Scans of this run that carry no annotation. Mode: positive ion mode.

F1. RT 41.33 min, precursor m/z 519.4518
tall, > 30 %: 501.447	407.302	406.296
medium, 5–30 %: 504.387	502.482	483.450	447.414	405.324	365.357	364.320

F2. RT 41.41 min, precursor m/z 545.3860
tall, > 30 %: 527.594	489.337
medium, 5–30 %: 528.617	509.566	499.667	487.481	485.511	459.401	433.372	307.227

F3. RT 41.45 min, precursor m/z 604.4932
tall, > 30 %: 587.428	586.551	559.480
medium, 5–30 %: 592.866	558.587	549.387	546.509	544.493	530.540	265.280

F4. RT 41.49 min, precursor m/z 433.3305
tall, > 30 %: 289.118	275.099	141.138	127.120
medium, 5–30 %: 415.349	307.233	293.148	149.034	99.113

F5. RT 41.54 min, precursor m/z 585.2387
tall, > 30 %: 568.218	567.553	529.383	340.241
medium, 5–30 %: 566.526	549.530	525.422	473.351	472.424	211.218

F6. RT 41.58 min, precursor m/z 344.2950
tall, > 30 %: 327.378	325.360	289.152
medium, 5–30 %: 302.892	300.324	299.204	298.272	284.269	176.045	139.108

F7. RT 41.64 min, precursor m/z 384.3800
tall, > 30 %: 384.384	366.373
medium, 5–30 %: 324.362	323.331	310.311
short, ≤ 5 %: 342.372

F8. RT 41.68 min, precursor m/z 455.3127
tall, > 30 %: 438.368	437.448	436.511	413.291	399.205	216.121
medium, 5–30 %: 395.184	329.199	315.229	217.269

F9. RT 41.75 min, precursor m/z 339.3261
tall, > 30 %: 321.303
medium, 5–30 %: 322.365	304.356	303.331	283.206	267.256	241.295	225.207	111.140
short, ≤ 5 %: 227.081

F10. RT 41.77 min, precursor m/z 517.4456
tall, > 30 %: 405.363
medium, 5–30 %: 502.458	445.385	363.331

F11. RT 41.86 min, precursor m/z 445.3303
tall, > 30 %: 314.342	132.138
medium, 5–30 %: 427.356	389.224	377.318	333.276	193.086	149.060	149.023
short, ≤ 5 %: 123.117

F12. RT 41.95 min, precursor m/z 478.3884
tall, > 30 %: 433.313
medium, 5–30 %: 461.423	460.488
short, ≤ 5 %: 308.350

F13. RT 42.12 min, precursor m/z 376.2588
tall, > 30 %: 359.247	358.349	302.306	293.299	138.150
medium, 5–30 %: 341.177	319.767	291.256	123.121	109.049

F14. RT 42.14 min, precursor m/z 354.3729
tall, > 30 %: 336.399	284.320
medium, 5–30 %: 337.397	322.327	318.379	312.360	295.356	286.347
short, ≤ 5 %: 309.386	95.085

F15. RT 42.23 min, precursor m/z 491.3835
tall, > 30 %: 473.404
medium, 5–30 %: 474.395	455.469	445.394	435.345	434.462	431.421	417.471	378.444	138.172

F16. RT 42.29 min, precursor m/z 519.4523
tall, > 30 %: 501.528	407.368	406.372
medium, 5–30 %: 504.482	503.523	405.356	365.357	364.372
short, ≤ 5 %: 447.444

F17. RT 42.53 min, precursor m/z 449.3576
tall, > 30 %: 431.414	309.198	308.213	141.156
medium, 5–30 %: 391.446	291.228	290.192	142.134	123.115	85.106

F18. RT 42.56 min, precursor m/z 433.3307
tall, > 30 %: 307.196	293.154	289.125	275.082	149.020	141.097	127.073	85.117
medium, 5–30 %: 415.468	99.101

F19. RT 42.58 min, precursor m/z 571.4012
tall, > 30 %: 562.900	554.443	553.482	552.610	515.425
medium, 5–30 %: 563.539	555.274	535.628	513.502	511.425

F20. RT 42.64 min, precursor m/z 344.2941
tall, > 30 %: 327.262	326.256
medium, 5–30 %: 314.074	311.364	309.075	298.358	289.120	284.308	283.245	223.225

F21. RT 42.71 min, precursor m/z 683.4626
tall, > 30 %: 666.337	665.664
medium, 5–30 %: 627.431	370.379	314.331	309.265
short, ≤ 5 %: 664.412	623.528

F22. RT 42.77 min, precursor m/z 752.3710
tall, > 30 %: 735.617	734.603	364.236	184.086
medium, 5–30 %: 717.689	694.537	692.533	665.599	611.525	392.305

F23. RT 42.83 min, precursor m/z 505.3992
tall, > 30 %: 487.487
medium, 5–30 %: 496.941	486.499	469.443	459.511	449.301	448.526	447.426	445.361
short, ≤ 5 %: 488.547

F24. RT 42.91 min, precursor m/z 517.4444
tall, > 30 %: 499.438	405.283
medium, 5–30 %: 502.466	500.486	461.343	406.378	363.346

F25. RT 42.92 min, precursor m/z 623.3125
tall, > 30 %: 567.324	511.261	455.198
medium, 5–30 %: 322.014	267.268	95.085
short, ≤ 5 %: 109.101

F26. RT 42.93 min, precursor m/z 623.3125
tall, > 30 %: 567.331
medium, 5–30 %: 606.398	605.772	511.303	322.007	267.219

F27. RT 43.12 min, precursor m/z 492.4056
tall, > 30 %: 475.452	448.386
medium, 5–30 %: 447.480	437.308
short, ≤ 5 %: 433.423

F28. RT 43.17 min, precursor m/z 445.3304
tall, > 30 %: 427.416	389.258	307.177	289.221	287.140	141.078	139.157	132.126
medium, 5–30 %: 429.206	305.303

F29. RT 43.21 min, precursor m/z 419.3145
tall, > 30 %: 401.395	363.313	275.162	149.070	127.121
medium, 5–30 %: 402.480	293.244	289.231	261.168	85.109

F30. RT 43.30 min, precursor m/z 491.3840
tall, > 30 %: 473.471
medium, 5–30 %: 474.298	455.494	435.310	434.483	433.420	431.435	417.499	394.442	123.049

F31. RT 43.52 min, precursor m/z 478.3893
tall, > 30 %: 460.432	433.337	308.354
medium, 5–30 %: 461.420	432.509	406.451	404.453	270.262	210.164
short, ≤ 5 %: 420.490

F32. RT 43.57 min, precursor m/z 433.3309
tall, > 30 %: 289.115	275.125	149.048	141.126	127.106
medium, 5–30 %: 415.403	307.223	293.192	195.127

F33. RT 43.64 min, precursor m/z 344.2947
tall, > 30 %: 327.250	326.350
medium, 5–30 %: 335.718	309.301	289.152	257.184	250.033	211.002	196.864	172.004

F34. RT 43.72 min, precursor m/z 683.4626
tall, > 30 %: 666.516	665.629	627.381	625.695	370.454	314.380
medium, 5–30 %: 664.906	623.635	538.282	371.251

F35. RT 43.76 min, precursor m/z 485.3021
tall, > 30 %: 468.436	467.461
medium, 5–30 %: 450.387	449.481	429.231	427.428	425.301	373.282	275.247	229.218

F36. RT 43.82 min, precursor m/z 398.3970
tall, > 30 %: 380.407
medium, 5–30 %: 381.363	368.453	342.326	299.193
short, ≤ 5 %: 352.416	343.127

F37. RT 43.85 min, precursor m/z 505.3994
tall, > 30 %: 488.293	487.435
medium, 5–30 %: 449.368	447.419	435.406	390.407	277.240	251.102	229.199	213.100

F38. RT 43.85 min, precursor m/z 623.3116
tall, > 30 %: 511.261	455.198
medium, 5–30 %: 567.324	399.136
short, ≤ 5 %: 322.014

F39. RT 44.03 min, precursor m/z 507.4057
tall, > 30 %: 489.504
medium, 5–30 %: 490.572	471.484	461.546	451.358	448.414
short, ≤ 5 %: 447.488	433.341	183.176

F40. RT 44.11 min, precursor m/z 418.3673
tall, > 30 %: 401.304	400.412
medium, 5–30 %: 383.271	373.283	362.316	266.274	149.061	123.139	120.995
short, ≤ 5 %: 402.415

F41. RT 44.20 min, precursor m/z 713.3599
tall, > 30 %: 696.268	654.446	184.051
medium, 5–30 %: 694.989	678.407	650.410	185.065

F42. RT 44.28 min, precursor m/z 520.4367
tall, > 30 %: 503.325	502.488
medium, 5–30 %: 484.455	462.537	447.417	264.266
short, ≤ 5 %: 465.464	460.525	280.352	179.104

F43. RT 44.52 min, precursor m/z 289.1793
tall, > 30 %: 271.161
medium, 5–30 %: 272.180	253.244	233.208	229.165	201.159	191.216	161.035	147.007	106.119

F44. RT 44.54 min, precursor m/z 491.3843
tall, > 30 %: 473.442
medium, 5–30 %: 483.132	474.483	455.540	434.477	433.434	431.387	378.433	207.192	123.083

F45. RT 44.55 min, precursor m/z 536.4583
tall, > 30 %: 415.037	308.331	299.062	281.051	149.045
medium, 5–30 %: 536.461	341.020	268.192	223.064	221.084

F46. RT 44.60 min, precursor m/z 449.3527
tall, > 30 %: 431.425	309.208	291.160	290.167	289.015	142.123	141.113	85.098
medium, 5–30 %: 308.184	99.069

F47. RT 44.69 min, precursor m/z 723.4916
tall, > 30 %: 664.467	540.475
medium, 5–30 %: 184.073	146.982

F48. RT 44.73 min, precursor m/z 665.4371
tall, > 30 %: 647.423	591.360	541.479
medium, 5–30 %: 553.304	551.331	540.474	535.300	497.246	495.263	146.982

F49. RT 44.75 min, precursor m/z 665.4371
tall, > 30 %: 647.426	609.355
medium, 5–30 %: 591.371	541.495	340.345	326.338

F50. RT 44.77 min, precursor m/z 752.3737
tall, > 30 %: 735.656	734.687	694.636	693.559	692.734	392.278	361.330	184.077
medium, 5–30 %: 691.813	611.727

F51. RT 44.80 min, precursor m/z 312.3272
tall, > 30 %: 294.231
medium, 5–30 %: 295.272	276.279	255.160	254.122	253.223	227.234	183.054	181.203	165.213

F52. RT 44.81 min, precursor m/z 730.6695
tall, > 30 %: 184.074
medium, 5–30 %: 420.883	284.332	239.963	185.076	138.094
short, ≤ 5 %: 443.177	290.132	202.053	178.139

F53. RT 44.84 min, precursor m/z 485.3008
tall, > 30 %: 429.256	340.321	149.060
medium, 5–30 %: 467.508	466.506	341.325	187.114	145.093	135.081	106.123

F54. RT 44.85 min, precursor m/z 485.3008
tall, > 30 %: 468.459	467.455	466.542	429.218
medium, 5–30 %: 450.509	439.514	425.352	397.257	340.382	275.250

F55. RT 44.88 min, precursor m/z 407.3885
tall, > 30 %: 407.393	123.117
medium, 5–30 %: 389.381	155.107	151.148	137.133	113.060	111.117	109.101	95.085

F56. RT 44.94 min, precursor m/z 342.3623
tall, > 30 %: 324.372	314.443
medium, 5–30 %: 325.342	282.442

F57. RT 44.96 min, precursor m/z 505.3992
tall, > 30 %: 487.596
medium, 5–30 %: 486.957	473.576	469.497	449.460	404.272	377.454	375.306	277.076	235.097

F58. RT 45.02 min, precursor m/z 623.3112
tall, > 30 %: 606.177	567.435	267.253
medium, 5–30 %: 604.852	563.576	322.047
short, ≤ 5 %: 309.258

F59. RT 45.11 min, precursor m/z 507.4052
tall, > 30 %: 489.506
medium, 5–30 %: 490.581	488.534	471.565	451.211	448.512	447.482	328.409
short, ≤ 5 %: 460.463

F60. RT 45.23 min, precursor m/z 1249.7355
tall, > 30 %: 1046.726	884.683
medium, 5–30 %: 1047.696	885.727	730.285

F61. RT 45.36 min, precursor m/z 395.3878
tall, > 30 %: 395.386	151.148	149.133	137.133	125.096	123.117	111.117	109.101	97.101	95.085

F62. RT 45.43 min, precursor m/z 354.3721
tall, > 30 %: 336.347
medium, 5–30 %: 337.281	326.274	318.332	310.372	267.052	242.289	239.285	137.117	97.126

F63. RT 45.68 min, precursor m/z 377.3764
tall, > 30 %: 377.372	359.375	167.107
medium, 5–30 %: 319.326	233.266	191.171	177.186	149.197	123.151	95.065

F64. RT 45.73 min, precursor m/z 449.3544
tall, > 30 %: 431.478	309.215	291.180	290.186	289.108	142.149	141.120	85.115
medium, 5–30 %: 308.210	99.106

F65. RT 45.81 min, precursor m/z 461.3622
tall, > 30 %: 443.401	321.170	307.180	289.131	141.138
medium, 5–30 %: 303.156	191.087	155.027	99.064	85.098

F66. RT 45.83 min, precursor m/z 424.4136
tall, > 30 %: 407.469	406.395
medium, 5–30 %: 382.430	369.220	368.413	366.430	326.316	284.336	156.178	154.119

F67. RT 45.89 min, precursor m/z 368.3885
tall, > 30 %: 350.310	340.360	312.265	270.328
medium, 5–30 %: 354.214	353.259	351.380	333.401	310.292	284.323

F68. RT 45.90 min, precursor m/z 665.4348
tall, > 30 %: 647.421	591.359	541.477
medium, 5–30 %: 609.366	553.300	540.477	535.295	497.238	419.402	146.982

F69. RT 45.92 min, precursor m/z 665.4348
tall, > 30 %: 647.444	609.352
medium, 5–30 %: 591.446	541.513

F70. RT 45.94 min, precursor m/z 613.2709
tall, > 30 %: 596.167	239.226
medium, 5–30 %: 339.989

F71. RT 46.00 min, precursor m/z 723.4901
tall, > 30 %: 664.468	540.475
medium, 5–30 %: 146.982

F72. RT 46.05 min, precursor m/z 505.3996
tall, > 30 %: 487.496
medium, 5–30 %: 488.485	469.528	459.356	445.397	405.277	365.363	125.108
short, ≤ 5 %: 496.817	448.683

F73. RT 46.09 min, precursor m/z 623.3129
tall, > 30 %: 606.279	605.646	567.259	321.987	267.202
medium, 5–30 %: 604.726	563.436	511.236

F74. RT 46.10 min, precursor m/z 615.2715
tall, > 30 %: 598.285	597.647	239.301
medium, 5–30 %: 607.118	596.634	559.370	342.102	340.030	241.283	240.248

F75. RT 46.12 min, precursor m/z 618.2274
tall, > 30 %: 600.602	599.578
medium, 5–30 %: 601.542	582.774	573.546	562.422	561.357	560.564	505.459	447.401

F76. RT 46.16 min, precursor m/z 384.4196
tall, > 30 %: 384.424
medium, 5–30 %: 366.401
short, ≤ 5 %: 367.445	356.375	328.383	323.307	300.362	184.174

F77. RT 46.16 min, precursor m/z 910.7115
tall, > 30 %: 283.019
medium, 5–30 %: 650.520	628.538	311.296	284.023	283.263	255.232	227.200
short, ≤ 5 %: 341.303	184.073

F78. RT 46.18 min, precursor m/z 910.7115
tall, > 30 %: 651.525	650.545	283.014
medium, 5–30 %: 893.751	892.742	875.695	649.589	629.654
short, ≤ 5 %: 669.632	284.059

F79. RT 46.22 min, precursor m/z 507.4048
tall, > 30 %: 489.473
medium, 5–30 %: 490.522	488.509	471.439	462.421	461.656	460.737	451.355	447.454

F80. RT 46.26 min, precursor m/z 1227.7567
tall, > 30 %: 1210.140	1191.755	1153.980	1140.894	1077.449	942.716	892.219	844.046	683.710	540.436

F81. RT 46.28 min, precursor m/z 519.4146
tall, > 30 %: 501.527
medium, 5–30 %: 502.576	483.544	473.546	463.345	151.126

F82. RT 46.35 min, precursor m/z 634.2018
tall, > 30 %: 617.462	616.552	615.583
medium, 5–30 %: 598.437	588.622	578.414	576.500	574.566	573.594	493.557

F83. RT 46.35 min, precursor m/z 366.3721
tall, > 30 %: 366.376
medium, 5–30 %: 349.347	331.336	111.117	109.101	97.101
short, ≤ 5 %: 149.133	135.117	128.107	95.085

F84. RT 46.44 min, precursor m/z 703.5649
tall, > 30 %: 184.074
medium, 5–30 %: 685.611	186.020	185.033

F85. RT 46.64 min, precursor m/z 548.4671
tall, > 30 %: 531.552	530.551	493.233
medium, 5–30 %: 512.587	502.428	490.479	473.499	457.502	308.379	252.256

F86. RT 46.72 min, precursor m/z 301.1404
tall, > 30 %: 301.141
short, ≤ 5 %: 245.079	240.233

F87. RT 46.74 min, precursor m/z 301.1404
tall, > 30 %: 284.213	241.168	240.216
medium, 5–30 %: 273.280	259.202	245.305	217.236	188.852	179.227	153.139

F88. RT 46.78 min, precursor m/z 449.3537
tall, > 30 %: 431.442	309.230	291.136	290.141	289.119	142.123	141.162	85.119
medium, 5–30 %: 308.163	99.093

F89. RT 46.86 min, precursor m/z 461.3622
tall, > 30 %: 321.205	307.171	303.130	289.117	155.108	141.124	99.101	85.063
medium, 5–30 %: 443.424	83.103

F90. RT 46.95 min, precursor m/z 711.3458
tall, > 30 %: 652.468	528.475
medium, 5–30 %: 648.424	311.295	283.264	255.232	227.201	146.982
short, ≤ 5 %: 309.279	184.074

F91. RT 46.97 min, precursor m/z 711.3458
tall, > 30 %: 694.264	652.528
medium, 5–30 %: 692.941	666.557	655.465	648.517	337.327

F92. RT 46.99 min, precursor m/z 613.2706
tall, > 30 %: 596.143	239.159
medium, 5–30 %: 340.025
short, ≤ 5 %: 594.738

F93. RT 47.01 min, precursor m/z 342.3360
tall, > 30 %: 282.316

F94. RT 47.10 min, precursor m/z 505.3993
tall, > 30 %: 487.482
medium, 5–30 %: 488.322	469.496	460.450	459.366	447.462	309.231	253.179
short, ≤ 5 %: 405.119	191.241

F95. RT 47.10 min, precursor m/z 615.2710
tall, > 30 %: 598.109
medium, 5–30 %: 596.796	342.085	240.282	239.263

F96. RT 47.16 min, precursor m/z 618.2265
tall, > 30 %: 600.610	599.620
medium, 5–30 %: 601.505	582.538	562.469	561.477	560.613	559.738	558.640	557.538

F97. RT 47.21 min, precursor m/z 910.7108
tall, > 30 %: 283.263	283.019
medium, 5–30 %: 650.517	628.536	311.294	284.023	255.232	227.200	184.074	133.087

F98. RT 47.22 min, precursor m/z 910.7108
tall, > 30 %: 651.623	650.538	283.163
medium, 5–30 %: 910.707	893.770	892.728	649.595	648.615	311.243	255.243

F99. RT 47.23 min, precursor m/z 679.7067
tall, > 30 %: 340.357	184.074
medium, 5–30 %: 423.323	185.077

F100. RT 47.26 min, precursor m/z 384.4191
tall, > 30 %: 366.424	212.213
medium, 5–30 %: 367.407	356.408	354.410	328.402	300.336	296.358	268.301
short, ≤ 5 %: 156.134

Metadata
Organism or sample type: Homo sapiens
Mass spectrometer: LTQ Orbitrap Velos
Preparation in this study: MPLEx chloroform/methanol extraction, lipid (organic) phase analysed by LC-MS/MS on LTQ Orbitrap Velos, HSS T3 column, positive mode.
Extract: MPLEx chloroform phase (lipids)
Method: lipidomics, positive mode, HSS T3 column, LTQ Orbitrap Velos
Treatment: icMERS-CoV infection
Material: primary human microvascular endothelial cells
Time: 36 h
Title: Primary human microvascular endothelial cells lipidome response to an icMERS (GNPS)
